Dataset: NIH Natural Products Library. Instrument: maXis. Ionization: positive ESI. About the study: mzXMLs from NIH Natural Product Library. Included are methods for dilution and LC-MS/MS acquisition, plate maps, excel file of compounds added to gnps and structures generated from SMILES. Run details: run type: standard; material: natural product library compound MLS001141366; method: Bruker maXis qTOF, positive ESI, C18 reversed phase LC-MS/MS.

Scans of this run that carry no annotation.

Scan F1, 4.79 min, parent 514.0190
<peaks>
1. 95.038:37
2. 105.038:45
3. 119.904:46
4. 148.079:43
5. 150.094:34
6. 163.089:49
7. 173.061:37
8. 173.082:40
9. 220.089:42
10. 237.124:49
11. 359.114:35
12. 364.114:100
13. 365.125:35
14. 428.170:37
15. 471.155:59
16. 482.136:39
17. 486.125:47
18. 487.146:39
</peaks>

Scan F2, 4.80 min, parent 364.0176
<peaks>
1. 120.856:18
2. 164.069:38
3. 207.066:41
4. 210.050:23
5. 213.179:14
6. 213.938:9
7. 220.095:100
8. 221.104:31
9. 230.046:14
10. 239.968:52
11. 296.882:12
12. 306.202:28
13. 320.090:43
14. 323.312:22
15. 328.955:22
16. 348.899:20
17. 359.677:4
</peaks>

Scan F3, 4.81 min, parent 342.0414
<peaks>
1. 105.033:52
2. 106.035:11
3. 121.064:11
4. 147.067:16
5. 149.060:9
6. 164.044:8
7. 177.020:8
8. 177.057:11
9. 179.070:37
10. 188.046:10
11. 192.040:41
12. 205.073:100
13. 207.064:83
14. 208.070:18
15. 220.096:89
16. 221.096:18
17. 240.233:35
18. 283.101:8
</peaks>

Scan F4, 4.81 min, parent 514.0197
<peaks>
1. 106.039:65
2. 118.065:49
3. 150.087:49
4. 159.055:54
5. 163.995:61
6. 173.069:48
7. 175.069:56
8. 192.036:54
9. 220.094:72
10. 230.077:56
11. 269.859:49
12. 297.228:49
13. 321.111:51
14. 364.114:61
15. 442.107:72
16. 482.133:100
17. 505.153:52
18. 511.318:53
</peaks>

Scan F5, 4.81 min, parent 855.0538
<peaks>
1. 220.099:9
2. 364.114:71
3. 365.116:18
4. 514.158:100
5. 515.162:22
6. 516.164:7
</peaks>

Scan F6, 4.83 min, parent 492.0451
<peaks>
1. 105.034:100
2. 106.037:9
3. 181.061:5
4. 189.054:15
5. 205.074:6
6. 220.098:14
7. 221.099:5
8. 229.050:6
9. 231.065:10
10. 312.122:8
11. 357.107:6
</peaks>

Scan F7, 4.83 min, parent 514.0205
<peaks>
1. 105.033:58
2. 106.041:26
3. 118.065:33
4. 145.070:24
5. 162.090:31
6. 174.024:37
7. 203.073:26
8. 219.998:27
9. 220.095:100
10. 267.101:32
11. 324.125:32
12. 334.106:42
13. 364.115:35
14. 427.171:23
15. 428.158:30
16. 482.130:62
17. 483.138:33
18. 504.140:24
</peaks>

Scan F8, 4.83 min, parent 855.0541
<peaks>
1. 364.115:78
2. 365.117:16
3. 514.158:100
4. 515.161:38
5. 516.161:6
</peaks>

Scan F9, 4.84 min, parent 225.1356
<peaks>
1. 101.953:25
2. 105.036:33
3. 112.031:22
4. 124.019:35
5. 128.913:33
6. 143.115:100
7. 147.927:29
8. 156.971:35
9. 169.150:41
10. 171.035:22
11. 172.057:29
12. 209.105:63
</peaks>

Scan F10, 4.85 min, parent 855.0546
<peaks>
1. 364.115:78
2. 365.117:20
3. 514.157:100
4. 515.161:34
5. 516.161:6
</peaks>

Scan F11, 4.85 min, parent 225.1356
<peaks>
1. 96.936:32
2. 100.111:48
3. 101.120:50
4. 101.954:44
5. 116.974:44
6. 143.118:100
7. 144.117:40
8. 164.041:74
9. 195.101:36
10. 198.979:60
11. 210.122:57
</peaks>

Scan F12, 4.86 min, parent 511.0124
<peaks>
1. 105.031:67
2. 106.039:16
3. 162.092:16
4. 191.042:16
5. 193.044:19
6. 210.047:16
7. 220.094:100
8. 324.122:17
9. 342.081:17
10. 364.126:17
11. 364.938:18
12. 426.799:23
13. 482.125:31
14. 483.135:18
15. 484.148:17
16. 486.132:31
17. 504.150:42
18. 505.144:18
</peaks>
